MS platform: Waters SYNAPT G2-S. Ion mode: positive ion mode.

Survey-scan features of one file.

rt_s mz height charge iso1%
71 663.4513 5.7e5 1 42
71 313.2732 2.1e5 - -
71 327.0777 7.1e4 - -
71 607.3890 5.7e4 - -
71 721.5040 4.0e4 1 46
71 834.5835 1.9e4 1 42
71 701.4063 1.8e4 - -
71 680.4753 1.4e4 - -
71 621.4849 1.3e4 - -
71 263.2365 9.7e3 - -
71 817.6092 7.9e3 - -
71 509.3614 4.0e3 - -
75 575.5016 3.9e5 1 37
75 846.7511 2.9e5 1 54
75 795.6255 2.4e5 - -
75 601.5169 2.3e5 1 40
75 269.2260 1.3e5 - -
75 430.2424 9.7e4 - -
75 812.6518 7.4e4 1 59
75 844.7353 7.1e4 1 53
75 630.6159 6.9e4 1 40
75 649.5161 6.5e4 1 44
75 573.4858 6.0e4 - -
75 820.7347 3.9e4 1 52
75 648.5042 2.4e4 - -
75 602.5845 1.8e4 1 42
75 520.5068 1.7e4 - -
75 628.6004 1.3e4 - -
75 145.1015 9.9e3 - -
75 264.2682 9.7e3 - -
75 843.7232 8.6e3 - -
75 240.2686 8.5e3 - -
75 840.7028 8.4e3 - -
75 173.1325 7.7e3 - -
75 109.1017 7.5e3 - -
75 798.6366 7.4e3 - -
75 157.1011 6.6e3 - -
75 744.5890 6.3e3 - -
75 524.4534 6.1e3 - -
75 616.6009 5.9e3 1 47
75 133.1015 5.8e3 - -
75 227.1794 5.8e3 - -
75 161.1326 5.4e3 - -
75 135.1169 5.3e3 - -
75 648.6256 4.9e3 - -
75 794.7168 4.8e3 - -
75 399.2501 4.2e3 - -
75 832.7345 3.9e3 1 57
75 841.6641 3.8e3 - -
75 612.6052 3.5e3 - -
75 225.1635 2.8e3 - -
75 161.0964 2.0e3 - -
80 385.2732 8.1e5 1 24
80 119.0858 1.1e5 - -
80 604.6004 6.3e4 1 41
80 632.6305 5.2e4 1 43
80 822.7496 3.5e4 1 50
80 373.2347 2.1e4 - -
80 618.6162 1.4e4 1 43
80 133.0862 1.2e4 - -
80 695.5009 1.2e4 1 54
80 369.3507 9.8e3 1 30
80 105.0702 7.2e3 - -
80 576.5688 6.3e3 - -
80 133.0649 5.7e3 - -
80 131.0858 5.7e3 - -
80 118.0655 5.3e3 - -
80 107.0858 4.7e3 - -
80 117.0701 4.0e3 - -
80 586.5896 3.9e3 - -
80 590.5854 3.5e3 - -
80 673.5195 2.1e3 - -
80 523.4716 2.0e3 - -
80 297.0453 2.0e3 - -
83 848.7662 5.9e5 1 52
83 577.5169 3.5e5 1 35
83 603.5319 1.8e5 1 37
83 551.5007 3.4e4 1 38
83 610.1823 1.9e4 1 57
83 824.7640 1.6e4 - -
83 819.5135 1.4e4 - -
83 834.7515 7.0e3 1 65
83 279.0929 6.8e3 - -
83 836.7631 6.6e3 1 52
83 591.5318 3.9e3 - -
83 614.6192 2.9e3 - -
83 327.2000 2.4e3 - -
88 761.7349 2.7e4 1 56
88 282.2789 1.7e4 - -
88 631.5627 1.2e4 1 45
88 759.7200 5.1e3 - -
88 563.5376 4.2e3 - -
88 537.1635 2.9e3 - -
96 810.5967 2.9e6 - -
96 835.6007 1.8e6 - -
96 833.5851 1.2e6 - -
96 845.5250 1.7e5 - -
96 820.5814 1.0e5 1 45
96 820.5218 7.4e4 1 44
96 842.5046 8.8e3 - -
